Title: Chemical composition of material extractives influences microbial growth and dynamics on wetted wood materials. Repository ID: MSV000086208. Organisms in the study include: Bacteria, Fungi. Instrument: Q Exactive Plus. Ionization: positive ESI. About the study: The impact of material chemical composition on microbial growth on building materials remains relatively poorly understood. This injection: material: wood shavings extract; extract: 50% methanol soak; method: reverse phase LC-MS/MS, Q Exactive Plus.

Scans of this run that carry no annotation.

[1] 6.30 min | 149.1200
132.003:18 130.966:15 122.019:5 121.028:18 113.940:5 105.033:5 104.008:6 89.940:8 73.065:100 59.049:54

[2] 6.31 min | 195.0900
177.163:12 177.091:15 163.075:19 154.967:11 151.075:9 127.039:8 113.963:12 113.940:9 109.028:32 81.033:100

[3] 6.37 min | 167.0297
149.060:33 149.045:9 142.967:9 126.972:14 113.964:24 108.961:8 105.963:12 84.960:100 73.065:27 59.049:10

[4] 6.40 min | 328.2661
304.230:7 286.219:15 117.073:15 98.984:34 93.036:9 89.041:7 75.026:100

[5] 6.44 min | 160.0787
141.958:12 136.042:11 127.979:9 118.032:65 113.964:100 97.969:24 92.052:34 75.026:38 74.042:8 72.937:12

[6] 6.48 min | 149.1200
132.003:13 130.966:9 121.028:15 105.033:6 104.008:4 96.033:6 89.940:5 74.068:4 73.065:100 59.049:52

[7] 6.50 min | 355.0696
286.009:5 285.009:52 268.978:25 249.184:55 177.091:33 176.120:23 161.096:64 131.907:5 75.026:5 73.047:100

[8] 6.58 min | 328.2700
304.230:8 286.219:16 246.863:7 117.073:20 98.984:35 93.037:7 89.042:4 75.026:100

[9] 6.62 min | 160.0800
141.958:13 136.042:9 133.064:7 127.979:7 118.032:53 113.964:100 97.969:22 92.052:28 75.026:31 72.937:13

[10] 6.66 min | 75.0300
62.990:100 56.965:72 56.050:56

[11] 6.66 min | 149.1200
132.004:16 130.966:11 122.019:5 121.028:14 105.033:5 104.009:5 96.033:4 89.940:9 73.065:100 59.049:57

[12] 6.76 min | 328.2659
304.230:6 286.219:12 246.862:4 117.073:14 98.984:35 93.036:9 89.041:5 75.026:100

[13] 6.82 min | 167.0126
149.045:6 149.024:6 142.967:10 126.972:10 124.956:7 108.961:7 105.963:7 84.960:100 73.065:30 59.049:11

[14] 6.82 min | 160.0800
141.958:12 136.042:14 133.065:8 118.032:78 113.964:100 97.969:22 92.052:42 75.026:50 74.042:9 72.937:13

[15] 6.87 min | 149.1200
132.003:14 130.966:12 122.019:4 121.028:15 105.033:7 104.009:6 89.940:6 74.068:4 73.065:100 59.049:53

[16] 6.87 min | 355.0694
289.815:7 285.009:35 268.979:9 262.952:6 249.184:100 177.091:49 176.120:29 161.096:75 118.078:10 73.047:58

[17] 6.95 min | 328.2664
304.231:7 286.220:14 246.863:5 117.073:15 98.984:34 93.036:9 89.041:5 75.026:100

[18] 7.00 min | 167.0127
149.045:9 142.967:10 126.972:11 125.986:7 124.956:9 108.961:8 105.963:9 84.960:100 73.065:29 59.049:12

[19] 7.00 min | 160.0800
141.959:13 136.042:12 133.065:9 118.032:72 113.964:100 97.969:25 92.053:36 75.026:45 74.042:9 72.937:13

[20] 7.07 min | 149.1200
132.004:13 130.966:8 121.028:17 105.033:6 104.009:6 89.940:6 74.068:5 73.065:100 59.049:50

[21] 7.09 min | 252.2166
212.036:12 194.940:20 150.027:10 149.023:77 130.966:45 120.057:100 113.964:44 101.059:11 75.026:12 59.049:23

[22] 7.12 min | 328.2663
304.230:6 286.220:14 246.862:5 117.073:14 98.984:31 93.037:9 75.026:100

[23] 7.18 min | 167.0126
149.045:8 149.023:45 142.967:11 126.972:11 124.956:10 108.961:8 85.945:6 84.960:100 73.065:30 59.049:10

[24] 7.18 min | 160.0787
141.959:12 136.042:15 118.032:77 113.964:100 97.969:25 92.052:37 75.026:51 74.042:11 72.937:13 56.942:8

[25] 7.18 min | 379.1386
347.142:5 279.281:5 245.963:5 183.065:40 165.054:46 157.084:10 137.060:17 133.028:100 125.059:35 100.112:5

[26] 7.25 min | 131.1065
127.979:8 115.964:48 113.964:100 93.036:7 88.004:28 84.081:28 78.999:22 75.026:69 73.065:21 72.937:67

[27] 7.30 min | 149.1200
132.003:15 130.966:9 122.019:5 121.028:20 105.032:5 96.033:6 89.940:6 73.065:100 59.049:55

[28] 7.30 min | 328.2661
304.230:8 286.219:14 246.862:5 117.073:13 98.984:38 93.037:10 75.026:100

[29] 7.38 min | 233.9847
217.107:100 207.031:9 199.096:8 189.021:15 173.081:50 163.005:6 155.070:34 113.964:21 111.044:20 100.112:16

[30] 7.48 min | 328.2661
304.230:6 286.219:16 246.862:5 117.073:14 98.984:33 93.037:9 89.041:5 75.026:100

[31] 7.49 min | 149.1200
132.003:15 130.966:8 121.028:17 105.033:4 104.008:5 96.033:6 89.940:5 74.068:5 73.065:100 59.049:55

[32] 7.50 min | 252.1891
163.075:13 154.967:13 150.026:24 149.023:100 130.967:59 120.057:75 118.032:14 113.964:41 75.026:13 59.049:99

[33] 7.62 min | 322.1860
299.993:6 281.983:22 257.982:56 239.971:28 237.993:6 219.982:23 213.992:9 196.985:6 195.982:100 151.039:37

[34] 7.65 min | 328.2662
304.230:5 286.219:13 117.073:13 98.984:40 93.036:9 75.026:100

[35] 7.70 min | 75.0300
75.026:100 57.034:21 56.050:31

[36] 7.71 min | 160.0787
141.959:8 136.042:18 133.065:9 118.032:100 113.964:52 97.969:14 92.053:51 75.026:63 74.042:12 72.937:7

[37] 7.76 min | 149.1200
132.003:10 130.967:5 121.028:16 105.032:5 96.033:8 73.065:100 59.049:54

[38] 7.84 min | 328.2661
304.231:5 286.220:14 246.863:5 117.073:17 98.984:35 93.036:8 89.042:5 75.026:100

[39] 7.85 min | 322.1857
282.018:22 236.984:100 236.013:8 224.013:17 208.989:25 208.018:45 195.983:9 194.974:16 192.995:34 182.002:8

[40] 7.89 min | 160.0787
141.958:6 136.042:17 133.065:9 118.032:100 113.964:59 97.969:14 92.052:48 75.026:63 74.042:14 72.937:7

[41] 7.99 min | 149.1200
132.003:10 121.028:18 105.039:4 105.032:5 104.009:4 96.033:9 87.028:5 74.068:4 73.065:100 59.049:52

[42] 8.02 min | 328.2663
304.230:7 286.219:14 246.862:5 117.073:15 98.984:36 93.036:7 89.041:6 75.026:100

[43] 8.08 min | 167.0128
149.023:5 142.967:8 126.972:10 125.986:6 124.956:8 108.961:6 85.945:4 84.960:100 73.065:24 59.049:8

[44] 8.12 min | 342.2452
310.119:13 301.141:14 294.125:41 256.211:8 235.060:8 179.917:7 163.075:61 137.060:30 105.033:15 75.026:100

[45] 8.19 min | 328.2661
304.231:8 297.076:8 286.219:15 162.068:6 117.073:16 98.984:35 93.037:10 75.026:100

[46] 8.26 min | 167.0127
149.044:5 149.023:5 142.967:9 126.972:10 125.986:6 124.956:7 108.961:6 84.960:100 73.065:32 59.049:11

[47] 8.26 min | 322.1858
281.982:30 266.958:9 265.998:8 257.982:27 256.003:83 253.988:23 239.971:100 237.993:27 211.979:9 151.039:9

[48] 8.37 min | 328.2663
304.229:6 297.075:9 286.219:13 162.067:9 137.060:6 117.073:15 98.984:37 93.036:12 89.041:6 75.026:100

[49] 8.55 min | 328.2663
304.229:7 286.219:16 246.862:6 117.073:13 98.984:42 93.037:10 75.026:100

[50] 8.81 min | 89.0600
72.081:25 72.044:94 70.065:29 61.028:100

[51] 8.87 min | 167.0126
142.967:11 126.972:12 125.986:7 125.964:6 124.956:11 111.020:6 108.961:8 84.960:100 73.065:36 59.049:13

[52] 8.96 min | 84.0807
84.081:100 56.050:33

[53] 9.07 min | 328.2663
311.091:8 286.218:14 137.060:5 117.073:16 98.984:42 93.036:11 89.042:6 75.026:100

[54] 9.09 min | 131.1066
127.979:11 115.964:35 113.964:100 88.004:18 87.004:9 84.081:14 78.999:14 77.999:13 75.026:23 72.937:11

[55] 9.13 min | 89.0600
89.059:25 72.081:46 72.044:100 70.065:64 61.028:65

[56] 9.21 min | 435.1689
273.075:61 233.080:50 219.102:26 205.086:16 187.075:16 181.049:100 167.070:54 161.059:14 157.083:21 107.049:15

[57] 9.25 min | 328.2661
304.228:4 286.219:15 137.060:9 117.073:17 98.984:45 93.037:11 75.026:100

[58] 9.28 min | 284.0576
261.042:63 253.087:10 243.031:100 225.021:11 179.002:37 161.096:13 160.991:34 160.977:11 98.984:9 74.096:15

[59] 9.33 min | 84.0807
84.081:100 56.050:21

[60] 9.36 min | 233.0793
233.078:100 217.107:41 215.070:11 189.091:12 187.075:26 175.075:81 174.068:9 173.081:24 155.070:15 111.044:8

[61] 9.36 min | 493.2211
287.091:9 227.108:9 163.076:29 151.075:39 149.060:10 137.059:100 118.982:7

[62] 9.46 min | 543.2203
317.102:9 259.096:22 255.101:6 227.070:6 163.075:22 161.060:6 151.075:10 149.059:9 137.060:100 131.049:10

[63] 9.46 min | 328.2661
286.219:14 283.096:8 163.075:18 137.060:43 133.065:10 131.049:9 117.073:15 98.984:39 93.036:10 75.026:100

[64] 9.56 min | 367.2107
367.209:37 331.189:33 291.158:14 285.185:14 257.188:9 245.154:12 227.143:11 151.038:8 137.059:100 113.867:7

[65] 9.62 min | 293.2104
229.159:9 211.064:7 157.049:100 129.018:19 115.039:18

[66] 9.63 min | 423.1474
309.070:6 193.085:35 193.032:6 186.222:25 167.070:34 161.059:100 151.075:10 137.060:21 133.065:18 105.070:5

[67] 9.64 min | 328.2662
286.221:11 151.039:8 137.060:12 131.048:6 117.073:11 98.984:36 93.036:8 75.026:100

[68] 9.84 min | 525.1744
301.070:35 287.092:7 259.096:9 233.081:9 203.070:40 175.075:11 151.038:94 137.060:100 89.060:11 81.033:26

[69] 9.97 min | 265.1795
231.138:4 187.074:5 177.091:19 173.060:11 145.064:5 137.059:37 110.990:100 95.085:5

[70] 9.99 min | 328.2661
311.091:8 286.219:12 283.096:13 251.070:13 205.086:10 137.059:9 117.073:14 98.984:25 93.037:9 75.026:100

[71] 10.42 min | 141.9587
127.019:14 101.055:8 86.026:9 79.018:32 70.013:100 61.008:68 60.045:5 56.965:8 55.054:4

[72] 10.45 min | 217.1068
217.105:83 173.081:86 155.070:100 111.117:9 111.044:41 101.060:15 83.049:30 81.070:16 69.070:35 67.054:9

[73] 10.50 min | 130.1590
130.159:8 127.979:11 113.964:100 112.967:7 111.968:5 87.004:9 84.081:9 77.999:13 72.937:4

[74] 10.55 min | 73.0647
73.065:46 56.050:100

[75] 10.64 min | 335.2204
335.219:100 271.205:15 253.195:13 202.167:8 201.164:76 199.148:9 145.101:12 121.101:9 109.101:16 89.060:29

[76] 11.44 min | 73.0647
73.065:47 58.505:5 56.050:100

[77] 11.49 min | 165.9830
165.983:6 143.966:5 142.967:50 125.964:18 124.956:50 124.087:7 111.020:6 84.938:5 73.065:100 59.049:47

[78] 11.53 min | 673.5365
328.265:10 304.230:11 286.219:20 117.073:34 93.037:7 89.042:4 75.026:100

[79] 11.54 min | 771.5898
361.239:14 360.238:100 328.267:16 286.220:5 167.055:6 149.045:53 75.026:7

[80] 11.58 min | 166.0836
166.084:97 149.060:6 142.967:45 139.075:6 125.964:20 124.956:40 124.087:7 111.020:8 73.065:100 59.049:51

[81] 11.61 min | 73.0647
73.065:37 56.050:100

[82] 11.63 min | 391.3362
304.231:15 286.219:41 149.023:64 117.073:26 93.037:6 75.026:100

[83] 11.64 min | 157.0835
157.083:100 115.964:28 115.097:3 102.091:16 86.001:2 85.047:2 75.026:18

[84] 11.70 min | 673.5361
328.265:9 304.230:9 286.219:22 117.073:33 93.037:6 89.042:4 75.026:100

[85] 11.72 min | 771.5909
361.240:12 360.238:100 328.266:16 286.219:9 167.056:6 149.045:43 75.026:5

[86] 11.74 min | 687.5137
328.267:4 286.220:10 226.179:5 117.073:34 75.026:100 59.049:14

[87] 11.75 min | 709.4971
329.268:7 328.265:14 305.232:9 304.229:28 287.223:14 286.219:66 230.211:7 117.073:36 75.026:100

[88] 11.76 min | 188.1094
173.083:9 169.096:20 147.931:29 145.059:39 106.904:26 105.954:12 102.037:8 77.022:8 75.026:43 69.045:100

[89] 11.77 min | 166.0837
166.084:80 142.967:40 125.964:16 124.956:34 111.020:10 73.065:100 59.049:46

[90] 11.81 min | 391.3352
304.230:22 286.219:45 149.023:68 117.073:40 75.026:100

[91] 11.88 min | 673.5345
328.266:9 304.230:10 286.219:19 117.073:34 93.036:6 89.060:9 75.026:100

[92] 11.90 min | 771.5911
361.240:13 360.238:100 328.266:15 286.220:9 167.055:6 149.045:48 75.026:5

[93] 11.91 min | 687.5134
328.265:7 304.230:8 286.218:11 117.073:38 93.036:7 75.026:100

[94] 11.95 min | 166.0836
166.084:100 142.967:26 125.964:7 124.956:10 119.848:4 111.021:5 79.967:4 73.065:67 64.014:3 59.049:24

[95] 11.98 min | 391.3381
304.228:9 286.219:39 190.046:5 149.023:100 141.862:4 117.073:18 108.873:4 89.059:6 75.026:78 57.070:5

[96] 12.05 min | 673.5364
328.266:8 304.230:9 286.219:18 117.073:33 93.037:7 89.042:4 75.026:100

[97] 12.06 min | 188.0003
171.074:9 169.096:9 147.931:19 145.059:42 106.904:18 105.953:7 95.032:5 77.022:9 75.026:56 69.045:100

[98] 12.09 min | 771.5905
361.240:14 360.237:100 328.266:16 286.219:8 167.055:6 149.045:48 75.026:4

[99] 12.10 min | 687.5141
286.220:12 226.180:7 117.073:26 93.036:6 75.026:100

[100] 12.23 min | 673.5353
328.266:10 304.230:9 286.219:20 117.073:34 93.036:7 75.026:100
